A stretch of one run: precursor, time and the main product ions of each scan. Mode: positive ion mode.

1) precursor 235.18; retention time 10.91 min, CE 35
{"peakList": {"86.10": 999}}

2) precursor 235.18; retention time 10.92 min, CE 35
{"peakList": {"86.12": 999}}

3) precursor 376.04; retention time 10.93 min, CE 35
{"peakList": {"307.99": 999}}

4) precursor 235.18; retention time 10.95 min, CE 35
{"peakList": {"86.10": 999}}

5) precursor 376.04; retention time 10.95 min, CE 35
{"peakList": {"307.98": 999}}

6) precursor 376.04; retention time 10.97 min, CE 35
{"peakList": {"307.96": 999}}

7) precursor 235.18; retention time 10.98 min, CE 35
{"peakList": {"86.09": 999}}

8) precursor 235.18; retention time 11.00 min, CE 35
{"peakList": {"86.10": 999}}

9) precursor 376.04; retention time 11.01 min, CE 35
{"peakList": {"307.95": 999}}

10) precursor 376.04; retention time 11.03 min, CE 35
{"peakList": {"307.97": 999}}

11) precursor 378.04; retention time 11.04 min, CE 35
{"peakList": {"309.97": 999}}

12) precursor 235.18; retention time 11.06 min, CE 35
{"peakList": {"86.11": 999}}

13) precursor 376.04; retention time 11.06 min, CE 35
{"peakList": {"307.99": 999}}

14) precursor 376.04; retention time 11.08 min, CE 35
{"peakList": {"307.97": 999}}

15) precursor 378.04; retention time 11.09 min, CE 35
{"peakList": {"309.98": 999}}

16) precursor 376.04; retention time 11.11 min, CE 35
{"peakList": {"307.96": 999}}

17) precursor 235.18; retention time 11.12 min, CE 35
{"peakList": {"86.12": 999}}

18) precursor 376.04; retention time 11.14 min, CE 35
{"peakList": {"307.98": 999}}

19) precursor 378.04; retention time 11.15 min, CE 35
{"peakList": {"309.99": 999}}

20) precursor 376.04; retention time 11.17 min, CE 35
{"peakList": {"307.98": 999}}

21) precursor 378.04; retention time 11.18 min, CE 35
{"peakList": {"309.97": 999}}

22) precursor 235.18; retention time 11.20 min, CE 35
{"peakList": {"86.13": 999}}

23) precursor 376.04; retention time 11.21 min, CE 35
{"peakList": {"307.99": 999}}

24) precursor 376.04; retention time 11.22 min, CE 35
{"peakList": {"307.95": 999}}

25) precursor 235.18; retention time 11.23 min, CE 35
{"peakList": {"86.09": 999}}

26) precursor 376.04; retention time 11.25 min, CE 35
{"peakList": {"307.98": 999}}

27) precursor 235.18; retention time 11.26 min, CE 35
{"peakList": {"86.10": 999}}

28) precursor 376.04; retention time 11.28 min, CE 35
{"peakList": {"307.95": 999}}

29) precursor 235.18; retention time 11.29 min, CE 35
{"peakList": {"86.10": 999}}

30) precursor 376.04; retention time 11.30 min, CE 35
{"peakList": {"307.98": 999}}

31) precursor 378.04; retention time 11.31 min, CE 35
{"peakList": {"309.96": 999}}

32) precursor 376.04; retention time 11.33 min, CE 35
{"peakList": {"307.99": 999}}

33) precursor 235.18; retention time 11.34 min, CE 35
{"peakList": {"86.08": 999}}

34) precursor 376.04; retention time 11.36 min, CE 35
{"peakList": {"307.99": 999}}

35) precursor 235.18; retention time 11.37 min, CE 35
{"peakList": {"86.09": 999}}

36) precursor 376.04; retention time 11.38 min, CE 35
{"peakList": {"307.97": 999}}

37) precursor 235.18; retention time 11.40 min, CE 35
{"peakList": {"86.12": 999}}

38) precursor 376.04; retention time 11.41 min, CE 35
{"peakList": {"307.99": 999}}

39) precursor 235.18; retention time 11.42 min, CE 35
{"peakList": {"86.12": 999}}

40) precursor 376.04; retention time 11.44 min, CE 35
{"peakList": {"307.99": 999}}

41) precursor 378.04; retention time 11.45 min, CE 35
{"peakList": {"309.96": 999}}

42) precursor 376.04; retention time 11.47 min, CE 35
{"peakList": {"307.97": 999}}

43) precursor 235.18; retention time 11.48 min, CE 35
{"peakList": {"86.11": 999}}

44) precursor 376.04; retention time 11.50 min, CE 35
{"peakList": {"307.99": 999}}

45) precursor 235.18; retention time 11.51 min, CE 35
{"peakList": {"86.11": 999}}

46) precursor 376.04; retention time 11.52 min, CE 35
{"peakList": {"307.98": 999}}

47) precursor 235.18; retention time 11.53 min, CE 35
{"peakList": {"86.10": 999}}

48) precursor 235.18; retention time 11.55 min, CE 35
{"peakList": {"86.11": 999}}

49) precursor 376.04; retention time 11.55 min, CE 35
{"peakList": {"307.98": 999}}

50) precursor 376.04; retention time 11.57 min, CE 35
{"peakList": {"307.98": 999}}

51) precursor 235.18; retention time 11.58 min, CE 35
{"peakList": {"86.11": 999}}

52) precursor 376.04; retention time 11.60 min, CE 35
{"peakList": {"307.97": 999}}

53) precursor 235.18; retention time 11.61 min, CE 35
{"peakList": {"86.09": 999}}

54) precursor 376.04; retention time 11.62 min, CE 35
{"peakList": {"307.98": 999}}

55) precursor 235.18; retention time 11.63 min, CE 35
{"peakList": {"86.20": 999}}

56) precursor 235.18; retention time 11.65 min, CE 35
{"peakList": {"86.11": 999}}

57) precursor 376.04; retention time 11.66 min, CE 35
{"peakList": {"307.99": 999}}

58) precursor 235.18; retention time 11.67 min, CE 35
{"peakList": {"86.10": 999}}

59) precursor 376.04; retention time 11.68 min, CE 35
{"peakList": {"307.94": 999}}

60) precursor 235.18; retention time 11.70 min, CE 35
{"peakList": {"86.10": 999}}

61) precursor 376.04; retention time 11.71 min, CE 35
{"peakList": {"307.95": 999}}

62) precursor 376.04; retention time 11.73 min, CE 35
{"peakList": {"307.98": 999}}

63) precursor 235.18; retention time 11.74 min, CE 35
{"peakList": {"86.11": 999}}

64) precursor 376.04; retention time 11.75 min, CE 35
{"peakList": {"308.01": 999}}

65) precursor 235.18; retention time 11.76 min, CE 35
{"peakList": {"86.17": 999}}

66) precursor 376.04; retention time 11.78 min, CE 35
{"peakList": {"307.99": 999}}

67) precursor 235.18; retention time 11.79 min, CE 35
{"peakList": {"86.07": 999}}

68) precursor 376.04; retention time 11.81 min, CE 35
{"peakList": {"307.96": 999}}

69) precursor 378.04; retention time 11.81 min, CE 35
{"peakList": {"309.95": 999}}

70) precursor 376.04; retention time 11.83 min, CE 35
{"peakList": {"307.99": 999}}

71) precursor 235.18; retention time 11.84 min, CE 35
{"peakList": {"86.10": 999}}

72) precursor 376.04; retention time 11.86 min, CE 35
{"peakList": {"308.01": 999}}

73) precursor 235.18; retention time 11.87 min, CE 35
{"peakList": {"86.08": 999}}

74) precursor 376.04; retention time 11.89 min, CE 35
{"peakList": {"307.97": 999}}

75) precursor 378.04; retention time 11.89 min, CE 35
{"peakList": {"309.95": 999}}

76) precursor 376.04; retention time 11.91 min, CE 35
{"peakList": {"307.94": 999}}

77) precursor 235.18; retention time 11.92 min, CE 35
{"peakList": {"86.11": 999}}

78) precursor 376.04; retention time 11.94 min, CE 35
{"peakList": {"307.96": 999}}

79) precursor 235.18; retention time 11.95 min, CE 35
{"peakList": {"86.10": 999}}

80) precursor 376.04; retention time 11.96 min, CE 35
{"peakList": {"307.98": 999}}

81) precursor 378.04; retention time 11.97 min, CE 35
{"peakList": {"309.97": 999}}

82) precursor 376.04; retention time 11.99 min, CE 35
{"peakList": {"307.97": 999}}

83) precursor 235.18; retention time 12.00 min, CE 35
{"peakList": {"86.10": 999}}

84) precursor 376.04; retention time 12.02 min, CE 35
{"peakList": {"307.97": 999}}

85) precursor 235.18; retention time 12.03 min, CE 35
{"peakList": {"86.09": 999}}

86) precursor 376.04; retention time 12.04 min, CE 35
{"peakList": {"307.96": 999}}

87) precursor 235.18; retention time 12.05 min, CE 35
{"peakList": {"86.13": 999}}

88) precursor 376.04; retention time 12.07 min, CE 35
{"peakList": {"307.98": 999}}

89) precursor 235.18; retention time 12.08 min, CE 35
{"peakList": {"86.11": 999}}

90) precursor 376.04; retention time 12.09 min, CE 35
{"peakList": {"307.96": 999}}

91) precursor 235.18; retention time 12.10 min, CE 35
{"peakList": {"86.09": 999}}

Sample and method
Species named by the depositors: Eucommia ulmoides
Instrument: LTQ-FT (Thermo Fisher Scientific)
Sample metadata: tissue: leaf; isolate: KDRI2022_SE33_EU0001; organism: Eucommia ulmoides
Data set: Eucommia ulmoides leaf metabolite analysis
Accession: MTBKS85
